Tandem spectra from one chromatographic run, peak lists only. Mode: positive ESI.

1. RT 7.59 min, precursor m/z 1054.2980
299.062(100);355.071(80);239.095(70);359.029(57);73.048(51);225.043(46);167.056(37);285.010(34);149.045(32);91.058(29);221.085(26);415.037(22);344.977(17);281.052(17)

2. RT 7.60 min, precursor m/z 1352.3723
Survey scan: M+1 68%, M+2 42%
299.062(100);239.095(83);359.029(73);225.044(64);355.070(58);167.056(52);285.009(35);149.045(32);221.085(32);300.062(30);356.072(23);281.052(19);360.030(19);240.096(18)

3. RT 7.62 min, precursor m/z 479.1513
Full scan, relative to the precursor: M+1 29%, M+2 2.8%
97.011(100);479.152(8)

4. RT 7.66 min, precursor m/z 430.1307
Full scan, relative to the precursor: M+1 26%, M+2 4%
97.011(100);430.131(7)

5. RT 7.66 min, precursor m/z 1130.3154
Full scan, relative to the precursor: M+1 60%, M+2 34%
299.062(100);239.095(83);355.070(79);359.029(78);167.056(64);225.043(62);149.045(41);285.010(37);91.058(37);360.029(32);221.085(29);356.072(27);361.026(27);300.062(26)

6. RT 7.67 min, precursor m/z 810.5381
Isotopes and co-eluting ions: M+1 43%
184.074(100);86.097(8);387.291(4);669.547(3);125.000(3)

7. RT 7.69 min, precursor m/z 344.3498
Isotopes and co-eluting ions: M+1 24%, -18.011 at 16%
344.350(100);241.235(2);60.923(1)

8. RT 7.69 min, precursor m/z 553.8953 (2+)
340.321(100);202.108(41);453.843(41);123.117(40);553.896(36);284.186(23);283.263(20);454.345(17);485.285(17);685.392(15);353.292(15);81.071(10);341.325(9);285.182(8)

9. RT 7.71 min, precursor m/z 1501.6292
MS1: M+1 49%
135.081(100);119.086(64);295.133(57);239.095(35);299.062(33);251.143(29);225.043(25);167.055(24);373.181(23);359.029(22);329.191(19);355.071(18);1346.570(15);549.231(14)

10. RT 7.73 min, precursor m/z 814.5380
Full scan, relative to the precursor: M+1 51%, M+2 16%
184.074(100);86.097(8);125.000(4)

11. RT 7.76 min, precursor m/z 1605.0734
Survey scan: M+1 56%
184.074(100);185.077(5);125.000(4)

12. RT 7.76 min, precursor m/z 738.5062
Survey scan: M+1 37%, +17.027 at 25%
184.074(100);86.097(6)

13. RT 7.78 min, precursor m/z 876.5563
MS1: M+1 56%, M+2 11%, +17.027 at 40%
184.074(100);86.097(10);125.000(4)

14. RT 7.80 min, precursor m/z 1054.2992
299.062(100);355.070(81);359.029(68);239.095(66);225.043(46);73.048(43);167.056(36);285.010(34);149.045(32);91.058(29);221.085(26);415.038(20);344.977(19);281.050(16)

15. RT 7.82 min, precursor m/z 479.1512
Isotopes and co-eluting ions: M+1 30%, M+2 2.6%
97.011(100);479.153(7)

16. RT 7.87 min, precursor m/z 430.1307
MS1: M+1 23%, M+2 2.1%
97.011(100);430.131(6);165.091(5)

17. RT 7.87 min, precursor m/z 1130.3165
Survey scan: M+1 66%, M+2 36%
239.095(100);299.062(95);359.029(77);355.070(74);167.056(65);225.043(59);91.058(47);149.045(38);360.029(36);285.010(34);300.062(30);356.070(28);361.027(27);221.085(26)

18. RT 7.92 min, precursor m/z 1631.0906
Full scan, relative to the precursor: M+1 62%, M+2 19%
184.074(100);185.077(6);125.000(4)

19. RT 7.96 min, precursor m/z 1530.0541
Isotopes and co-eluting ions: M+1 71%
184.074(100);752.524(3);125.000(3)

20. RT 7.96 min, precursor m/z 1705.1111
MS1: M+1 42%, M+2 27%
184.074(100);185.077(5);125.000(5)

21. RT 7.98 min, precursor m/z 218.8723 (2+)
159.117(100);173.133(79);177.128(76);216.084(73);135.117(68);201.128(62);121.102(59);107.086(57);60.924(56);161.097(53);198.073(52);149.132(45);171.093(44);161.132(43)

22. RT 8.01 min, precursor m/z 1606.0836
184.074(100);125.000(4);198.089(3)

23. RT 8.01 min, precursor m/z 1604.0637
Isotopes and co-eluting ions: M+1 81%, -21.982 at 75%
184.074(100);500.314(6);125.000(4);198.089(4)

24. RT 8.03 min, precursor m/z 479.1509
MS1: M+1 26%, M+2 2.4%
97.011(100);479.153(7)

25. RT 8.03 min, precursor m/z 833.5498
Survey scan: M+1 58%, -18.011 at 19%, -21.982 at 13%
184.074(100);185.077(11);86.097(8);125.000(3)

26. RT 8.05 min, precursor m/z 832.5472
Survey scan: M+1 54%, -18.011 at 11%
184.074(100);86.097(7)

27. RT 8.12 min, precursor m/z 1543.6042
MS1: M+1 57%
135.081(100);1482.591(90);295.133(75);251.143(52);255.102(43);184.074(38);296.137(17);107.050(15);549.228(14);211.112(13);345.184(11);252.146(11);136.084(11);256.106(9)

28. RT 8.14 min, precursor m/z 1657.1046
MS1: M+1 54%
184.074(100);185.077(6);125.000(5)

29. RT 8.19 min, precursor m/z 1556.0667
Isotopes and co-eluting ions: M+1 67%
184.074(100);778.540(5);125.000(3)

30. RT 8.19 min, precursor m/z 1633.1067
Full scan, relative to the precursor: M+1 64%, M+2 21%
184.074(100);185.077(6);125.000(4)

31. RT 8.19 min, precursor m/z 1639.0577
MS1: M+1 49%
184.074(100);185.077(6);125.000(4)

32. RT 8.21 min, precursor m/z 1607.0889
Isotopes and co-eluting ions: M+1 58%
184.074(100);185.077(6);125.000(4)

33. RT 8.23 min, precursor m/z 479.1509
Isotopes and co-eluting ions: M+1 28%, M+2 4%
97.011(100);479.154(8)

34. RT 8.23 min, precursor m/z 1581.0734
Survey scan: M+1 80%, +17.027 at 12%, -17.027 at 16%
184.074(100);185.077(5);125.000(4)

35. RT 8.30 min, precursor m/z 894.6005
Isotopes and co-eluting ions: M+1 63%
184.074(100);86.097(9);125.000(4)

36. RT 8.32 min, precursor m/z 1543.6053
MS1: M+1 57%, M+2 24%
135.081(100);1482.591(73);295.133(62);251.144(48);255.102(33);184.074(29);296.137(16);211.112(14);252.147(12);549.229(12);107.050(11);345.185(10);136.084(9);256.106(8)

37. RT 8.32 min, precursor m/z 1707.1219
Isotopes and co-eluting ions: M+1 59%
184.074(100);185.077(5);125.000(5)

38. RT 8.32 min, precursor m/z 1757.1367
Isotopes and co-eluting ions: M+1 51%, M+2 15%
184.074(100);125.000(5);185.077(5)

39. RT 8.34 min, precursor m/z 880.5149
184.074(100);185.077(16);86.097(10);125.000(4);186.078(3)

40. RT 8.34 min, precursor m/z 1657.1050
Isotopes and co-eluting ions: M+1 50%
184.074(100);185.077(6);125.000(4)

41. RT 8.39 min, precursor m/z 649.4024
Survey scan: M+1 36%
537.278(100);387.172(75);593.340(66);363.172(36);331.110(30);481.214(29);307.110(21);495.266(21);175.112(14);439.205(12);57.071(11);425.149(8);443.237(7);184.074(6)

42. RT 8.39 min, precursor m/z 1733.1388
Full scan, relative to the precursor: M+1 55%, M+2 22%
184.074(100);125.000(5);185.077(5)

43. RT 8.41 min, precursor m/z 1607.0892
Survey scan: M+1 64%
184.074(100);185.077(5);125.000(4)

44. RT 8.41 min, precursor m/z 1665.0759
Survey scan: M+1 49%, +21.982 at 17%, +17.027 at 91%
184.074(100);185.077(5);125.000(4)

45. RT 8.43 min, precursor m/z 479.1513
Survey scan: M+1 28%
97.011(100);479.152(8)

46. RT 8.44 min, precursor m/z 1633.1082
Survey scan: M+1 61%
184.074(100);185.077(5);125.000(4)

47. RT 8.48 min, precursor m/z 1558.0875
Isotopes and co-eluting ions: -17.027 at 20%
184.074(100);804.554(3);754.539(3);125.000(3)

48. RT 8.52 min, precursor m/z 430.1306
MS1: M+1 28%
97.011(100);165.091(19);430.131(6);184.074(5);163.112(3)

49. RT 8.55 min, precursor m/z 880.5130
184.074(100);185.077(15);86.097(10);125.000(5);186.078(4);695.505(3)

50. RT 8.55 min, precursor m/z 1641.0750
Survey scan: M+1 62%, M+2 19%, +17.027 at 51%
184.074(100);185.077(5);125.000(4)

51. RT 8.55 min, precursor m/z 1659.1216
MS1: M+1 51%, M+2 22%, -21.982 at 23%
184.074(100);185.077(6);125.000(5)

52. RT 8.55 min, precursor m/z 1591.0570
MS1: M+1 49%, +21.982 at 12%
184.074(100);185.077(6);125.000(4)

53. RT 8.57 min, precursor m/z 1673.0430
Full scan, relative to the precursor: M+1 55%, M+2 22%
695.504(100);696.508(79);131.086(13);119.086(10);117.070(9);145.101(8);385.274(7);133.102(6);129.071(5);143.086(5);121.101(4);159.117(4);354.280(4);157.102(4)

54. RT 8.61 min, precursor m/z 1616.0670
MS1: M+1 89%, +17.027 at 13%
184.074(100);780.556(5);125.000(4)

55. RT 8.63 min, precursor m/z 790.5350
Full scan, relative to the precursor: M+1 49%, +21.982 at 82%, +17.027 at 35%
184.074(100);86.097(7);185.077(4);125.000(3)

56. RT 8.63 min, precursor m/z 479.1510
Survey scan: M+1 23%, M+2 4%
97.011(100);479.152(8)

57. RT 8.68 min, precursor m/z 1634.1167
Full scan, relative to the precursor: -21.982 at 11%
184.074(100);125.000(4)

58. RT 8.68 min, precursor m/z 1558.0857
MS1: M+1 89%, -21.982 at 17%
184.074(100);125.000(4);778.539(3)

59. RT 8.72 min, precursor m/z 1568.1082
184.074(100);125.000(4);788.560(4)

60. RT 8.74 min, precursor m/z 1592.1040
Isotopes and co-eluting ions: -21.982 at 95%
184.074(100);125.000(4)

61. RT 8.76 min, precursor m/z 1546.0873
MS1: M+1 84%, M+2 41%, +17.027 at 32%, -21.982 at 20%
184.074(100);125.000(3)

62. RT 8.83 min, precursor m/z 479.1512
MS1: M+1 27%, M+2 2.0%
97.011(100);479.152(8)

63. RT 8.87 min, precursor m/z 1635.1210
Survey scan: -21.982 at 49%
184.074(100);185.077(5);125.000(4)

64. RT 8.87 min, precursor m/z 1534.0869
184.074(100);125.000(3)

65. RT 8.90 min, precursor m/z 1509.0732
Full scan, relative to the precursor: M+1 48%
184.074(100);185.077(7);125.000(3)

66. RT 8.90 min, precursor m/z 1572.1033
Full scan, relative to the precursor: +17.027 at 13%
184.074(100);125.000(3)

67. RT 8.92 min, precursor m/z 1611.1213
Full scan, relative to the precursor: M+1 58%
184.074(100);185.077(6);125.000(4)

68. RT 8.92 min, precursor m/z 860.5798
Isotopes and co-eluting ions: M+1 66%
184.074(100);86.097(7)

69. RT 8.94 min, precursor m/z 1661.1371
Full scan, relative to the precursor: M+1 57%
184.074(100);185.077(6);125.000(5)

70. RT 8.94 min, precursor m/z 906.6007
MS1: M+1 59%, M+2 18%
184.074(100);86.097(7);125.000(3)

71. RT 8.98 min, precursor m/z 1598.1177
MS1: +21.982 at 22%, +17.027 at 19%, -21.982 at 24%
184.074(100);125.000(3)

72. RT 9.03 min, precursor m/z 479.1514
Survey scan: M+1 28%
97.011(100);479.153(7)

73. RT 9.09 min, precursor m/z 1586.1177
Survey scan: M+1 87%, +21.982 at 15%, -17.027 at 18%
184.074(100);125.000(3)

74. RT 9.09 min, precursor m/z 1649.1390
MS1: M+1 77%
184.074(100);185.077(5);125.000(4)

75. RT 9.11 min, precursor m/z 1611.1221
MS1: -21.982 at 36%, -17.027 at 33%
184.074(100);185.077(6);125.000(4)

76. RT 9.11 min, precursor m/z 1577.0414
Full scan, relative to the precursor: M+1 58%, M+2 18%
647.505(100);648.508(88);184.074(37);131.086(6);121.101(6);119.086(5);117.070(5);133.101(5);710.504(4);135.117(4);145.101(4);185.077(4);109.102(3);337.275(3)

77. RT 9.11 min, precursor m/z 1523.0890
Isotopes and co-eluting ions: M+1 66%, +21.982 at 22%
184.074(100);185.077(7);125.000(3)

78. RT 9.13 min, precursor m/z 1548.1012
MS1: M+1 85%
184.074(100);125.000(3)

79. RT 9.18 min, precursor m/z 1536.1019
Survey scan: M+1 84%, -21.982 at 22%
184.074(100);780.554(3);125.000(3)

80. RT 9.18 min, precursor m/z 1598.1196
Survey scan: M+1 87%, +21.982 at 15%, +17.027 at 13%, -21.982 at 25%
184.074(100);125.000(3)

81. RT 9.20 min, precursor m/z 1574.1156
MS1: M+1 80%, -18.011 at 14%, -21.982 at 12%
184.074(100);185.077(5);125.000(4)

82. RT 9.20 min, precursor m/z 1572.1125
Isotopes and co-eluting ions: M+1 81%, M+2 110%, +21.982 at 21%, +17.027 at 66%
184.074(100);185.077(4);125.000(4)

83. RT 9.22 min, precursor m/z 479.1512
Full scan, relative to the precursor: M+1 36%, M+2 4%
97.011(100);479.152(8)

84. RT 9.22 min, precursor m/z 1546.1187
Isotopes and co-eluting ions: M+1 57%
184.074(100);185.077(6);125.000(4)

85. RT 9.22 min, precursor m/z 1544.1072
184.074(100);764.561(4);125.000(3)

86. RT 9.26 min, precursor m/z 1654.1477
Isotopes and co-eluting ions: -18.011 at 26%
184.074(100);125.000(4);874.596(4);780.554(3)

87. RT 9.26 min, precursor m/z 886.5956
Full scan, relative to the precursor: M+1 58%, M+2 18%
184.074(100);86.097(7);125.000(4)

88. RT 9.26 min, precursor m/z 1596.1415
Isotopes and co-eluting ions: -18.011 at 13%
184.074(100);790.577(5);125.000(4)

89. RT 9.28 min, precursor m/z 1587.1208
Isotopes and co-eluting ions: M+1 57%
184.074(100);185.077(6);125.000(4)

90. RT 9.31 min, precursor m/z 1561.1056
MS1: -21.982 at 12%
184.074(100);185.077(6);781.560(4);780.557(4);125.000(3)

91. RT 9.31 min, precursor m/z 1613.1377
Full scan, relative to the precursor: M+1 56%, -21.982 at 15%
184.074(100);185.077(6);125.000(4);806.570(3)

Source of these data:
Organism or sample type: Danio rerio
Mass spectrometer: Thermo Q Exactive HF-X Orbitrap
Sample: time: 4 weeks; method: reversed phase C18, positive/negative switching, lipidomics; genotype: wild type; material: muscle; chromatography: Reversed phase; ACQUITY UPLC BEH C18 (100 x 2.1mm,1.7um)
Data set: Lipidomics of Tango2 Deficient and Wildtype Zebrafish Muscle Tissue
